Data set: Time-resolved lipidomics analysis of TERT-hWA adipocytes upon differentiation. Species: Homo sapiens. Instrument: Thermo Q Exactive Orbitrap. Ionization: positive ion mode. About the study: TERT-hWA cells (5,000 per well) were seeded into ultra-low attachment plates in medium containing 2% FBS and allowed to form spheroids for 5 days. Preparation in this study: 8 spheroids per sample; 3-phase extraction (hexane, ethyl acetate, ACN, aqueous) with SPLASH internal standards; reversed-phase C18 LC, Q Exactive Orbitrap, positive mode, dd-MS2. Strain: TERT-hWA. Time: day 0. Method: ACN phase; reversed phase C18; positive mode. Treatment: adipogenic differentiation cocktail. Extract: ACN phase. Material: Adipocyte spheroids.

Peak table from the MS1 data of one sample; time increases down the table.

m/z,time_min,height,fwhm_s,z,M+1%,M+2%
792.5528,10.03,1.3e5,22,-,-,-
822.5219,10.03,8.8e4,43,1,49,-
788.5179,10.03,6.3e4,14,-,-,-
283.2259,10.03,3.9e4,243,-,-,-
776.5441,10.08,5.3e4,16,-,-,-
278.2692,10.08,4.5e4,267,-,-,-
385.1536,10.08,4.0e4,19,-,-,-
546.3433,10.08,3.7e4,30,-,-,-
399.2501,10.08,3.6e4,40,-,-,-
366.2640,10.08,3.6e4,24,-,-,-
907.6096,10.13,6.0e4,11,-,-,-
557.4451,10.13,4.4e4,49,-,-,-
352.2479,10.13,4.2e4,81,-,-,-
316.2482,10.13,4.2e4,43,-,-,-
330.1700,10.13,3.3e4,22,-,-,-
732.4864,10.13,3.3e4,19,-,-,-
309.1309,10.13,3.2e4,19,-,-,-
848.5382,10.17,1.0e5,46,1,47,-
690.5059,10.17,6.2e4,38,-,-,-
273.1386,10.17,3.5e4,33,-,-,-
998.2893,10.22,1.3e5,11,1,89,76
376.2332,10.22,4.7e4,318,-,-,-
276.1808,10.22,4.4e4,278,-,-,-
295.1518,10.22,4.4e4,278,-,-,-
404.2644,10.22,4.3e4,33,-,-,-
818.7799,10.22,4.1e4,19,-,-,-
762.8195,10.22,3.8e4,19,-,-,-
313.2357,10.22,3.7e4,206,-,-,-
774.5437,10.26,6.4e4,22,-,-,-
363.9300,10.26,6.1e4,321,-,-,-
271.0328,10.26,4.8e4,11,-,-,-
316.1753,10.26,4.5e4,43,-,-,-
327.1783,10.26,4.0e4,187,-,-,-
400.2329,10.26,4.0e4,27,-,-,-
385.2350,10.26,3.9e4,19,-,-,-
310.9128,10.26,3.5e4,22,-,-,-
327.1417,10.31,5.5e4,259,-,-,-
641.8378,10.31,4.6e4,19,-,-,-
708.8204,10.31,4.3e4,19,-,-,-
328.2479,10.31,3.8e4,32,-,-,-
716.5233,10.35,1.4e5,35,1,39,-
882.6042,10.35,7.6e4,11,-,-,-
329.1573,10.35,5.9e4,262,-,-,-
770.5109,10.35,5.3e4,46,-,-,-
267.1585,10.35,5.0e4,353,-,-,-
325.1624,10.35,4.6e4,289,-,-,-
253.1424,10.35,4.3e4,273,-,-,-
411.1724,10.35,4.1e4,182,-,-,-
373.0696,10.35,4.0e4,96,-,-,-
265.1795,10.35,3.9e4,19,-,-,-
336.2382,10.35,3.9e4,259,-,-,-
311.1843,10.35,3.2e4,14,-,-,-
840.5727,10.40,8.8e4,16,-,-,-
284.1861,10.40,5.3e4,455,-,-,-
860.6143,10.40,4.8e4,16,-,-,-
414.3125,10.40,4.5e4,24,-,-,-
332.9156,10.40,4.0e4,33,-,-,-
778.0712,10.44,8.8e4,13,2,71,-
874.5538,10.44,8.4e4,41,-,-,-
734.2171,10.44,6.8e4,27,-,-,-
320.2431,10.44,4.5e4,35,-,-,-
736.6058,10.49,1.6e5,16,1,48,-
877.5756,10.49,1.3e5,11,2,82,-
832.5848,10.49,1.3e5,27,1,44,-
764.1006,10.49,1.2e5,16,-,-,-
859.5606,10.49,1.2e5,16,-,-,-
895.5474,10.49,1.0e5,22,-,-,-
844.0807,10.49,9.3e4,13,-,-,-
969.5291,10.49,9.1e4,22,1,61,-
791.0765,10.49,6.9e4,11,-,-,-
739.2271,10.49,6.5e4,16,-,-,-
462.1468,10.49,6.2e4,175,-,-,-
252.9973,10.49,5.6e4,198,-,-,-
381.1879,10.49,3.8e4,13,-,-,-
1151.8959,10.53,1.6e5,13,2,115,-
901.5413,10.53,1.4e5,24,1,46,-
873.5666,10.53,1.2e5,16,-,-,-
775.6678,10.53,1.2e5,13,-,-,-
736.5268,10.53,9.6e4,19,-,-,-
1115.5309,10.53,8.9e4,33,-,-,-
912.0687,10.53,7.8e4,11,-,-,-
562.5410,10.53,5.8e4,13,-,-,-
1105.5043,10.53,5.8e4,16,-,-,-
773.2197,10.53,5.7e4,19,-,-,-
364.2334,10.53,5.1e4,382,-,-,-
1183.5197,10.53,5.1e4,11,-,-,-
294.2641,10.53,4.7e4,254,-,-,-
490.4255,10.57,8.6e4,16,-,-,-
524.5031,10.57,8.5e4,11,-,-,-
1141.4051,10.57,8.0e4,11,-,-,-
836.5404,10.57,7.5e4,13,-,-,-
768.2057,10.57,6.0e4,19,-,-,-
772.0736,10.57,5.9e4,11,-,-,-
1037.5167,10.57,5.9e4,22,-,-,-
1185.8882,10.57,5.1e4,11,-,-,-
705.2366,10.57,4.5e4,16,-,-,-
286.2742,10.57,4.4e4,390,-,-,-
513.3706,10.62,1.4e5,14,-,-,-
492.4416,10.62,9.7e4,22,-,-,-
531.4407,10.62,8.7e4,32,-,-,-
739.5699,10.62,7.2e4,14,-,-,-
323.1467,10.62,4.3e4,260,-,-,-
546.3426,10.62,4.1e4,49,-,-,-
710.5599,10.67,1.2e5,11,-,-,-
822.6031,10.67,9.7e4,30,-,-,-
730.5361,10.67,8.9e4,19,-,-,-
553.4223,10.67,7.5e4,33,-,-,-
348.9902,10.67,5.7e4,236,-,-,-
319.2243,10.67,5.4e4,16,-,-,-
306.1913,10.67,5.0e4,288,-,-,-
281.1649,10.67,4.0e4,27,-,-,-
774.2536,10.71,1.3e5,14,-,-,-
834.5236,10.71,1.2e5,22,1,74,-
393.2880,10.71,9.6e4,35,-,-,-
576.4980,10.71,9.1e4,16,-,-,-
772.5273,10.76,1.7e5,22,1,43,-
798.5997,10.76,1.3e5,57,1,62,-
768.4903,10.76,1.2e5,14,-,-,-
794.5068,10.76,7.3e4,19,-,-,-
271.2266,10.76,4.6e4,25,-,-,-
663.4072,10.80,1.4e5,11,-,-,-
745.4936,10.80,1.3e5,11,-,-,-
796.5259,10.80,9.7e4,11,-,-,-
716.5587,10.80,9.1e4,49,-,-,-
572.4883,10.80,6.3e4,11,-,-,-
767.6277,10.80,5.9e4,16,-,-,-
541.4506,10.80,5.2e4,27,-,-,-
796.5633,10.85,1.6e5,14,-,-,-
753.4226,10.85,1.4e5,14,-,-,-
777.5657,10.85,1.2e5,19,-,-,-
824.5214,10.85,1.2e5,16,-,-,-
708.5942,10.85,8.1e4,11,-,-,-
377.3262,10.85,4.8e4,54,-,-,-
585.4496,10.90,1.0e5,46,-,-,-
580.4940,10.90,8.2e4,16,-,-,-
263.0818,10.90,6.4e4,964,-,-,-
608.5252,10.94,8.5e4,22,-,-,-
668.6189,10.94,5.8e4,27,-,-,-
489.3943,10.94,5.8e4,11,-,-,-
708.8195,10.94,4.5e4,19,-,-,-
692.5587,10.99,5.4e4,22,-,-,-
514.8758,10.99,4.1e4,27,-,-,-
700.5281,11.03,5.5e4,11,-,-,-
641.8369,11.03,4.4e4,27,-,-,-
862.6302,11.03,4.0e4,35,-,-,-
324.2746,11.03,3.8e4,16,-,-,-
739.5480,11.08,6.3e4,11,-,-,-
792.5547,11.12,1.4e5,16,-,-,-
630.8041,11.12,4.2e4,22,-,-,-
342.3003,11.17,3.8e4,22,-,-,-
325.1995,11.17,3.6e4,43,-,-,-
518.5151,11.21,7.4e4,16,-,-,-
328.3212,11.21,5.2e4,252,-,-,-
576.5562,11.21,4.8e4,13,-,-,-
258.1702,11.21,4.5e4,38,-,-,-
824.6182,11.21,4.2e4,16,-,-,-
420.2601,11.21,4.1e4,49,-,-,-
745.5937,11.21,4.1e4,19,-,-,-
286.2742,11.21,4.0e4,70,-,-,-
772.5266,11.26,1.3e5,19,1,44,-
718.5736,11.26,1.1e5,38,1,48,-
560.4718,11.26,1.1e5,16,-,-,-
452.3374,11.26,3.6e4,32,-,-,-
576.4761,11.30,1.1e5,11,-,-,-
798.5408,11.30,1.0e5,27,1,61,-
787.6798,11.30,4.4e4,19,-,-,-
408.9181,11.30,4.2e4,24,-,-,-
330.2638,11.30,4.0e4,19,-,-,-
866.5382,11.30,3.8e4,16,-,-,-
918.5429,11.35,1.0e5,27,1,60,-
719.6070,11.35,9.9e4,27,1,48,-
788.5211,11.35,9.0e4,14,-,-,-
900.5730,11.35,7.2e4,16,-,-,-
334.2226,11.35,7.2e4,1062,-,-,-
986.5295,11.35,7.0e4,19,-,-,-
783.0706,11.35,6.9e4,14,-,-,-
726.5428,11.35,6.8e4,11,-,-,-
796.0779,11.35,5.4e4,11,-,-,-
944.5603,11.35,5.1e4,27,-,-,-
348.2384,11.35,4.0e4,38,-,-,-
760.5289,11.39,1.6e5,30,1,41,-
840.5260,11.39,6.3e4,24,-,-,-
760.6782,11.39,6.0e4,22,-,-,-
276.1194,11.39,4.8e4,268,-,-,-
740.5215,11.44,1.3e5,16,1,39,-
824.5360,11.44,7.5e4,24,-,-,-
284.1861,11.44,4.5e4,212,-,-,-
513.3715,11.44,4.3e4,30,-,-,-
360.3110,11.44,4.0e4,35,-,-,-
812.5164,11.53,1.1e5,13,-,-,-
324.2747,11.53,4.3e4,24,-,-,-
406.3296,11.53,4.3e4,16,-,-,-
366.2640,11.53,3.6e4,16,-,-,-
546.3435,11.53,3.5e4,11,-,-,-
309.1311,11.57,3.6e4,21,-,-,-
738.6238,11.62,7.1e4,11,-,-,-
342.3005,11.62,3.9e4,110,-,-,-
750.5575,11.66,6.0e4,37,-,-,-
320.2434,11.66,3.9e4,40,-,-,-
367.1731,11.71,4.6e4,16,-,-,-
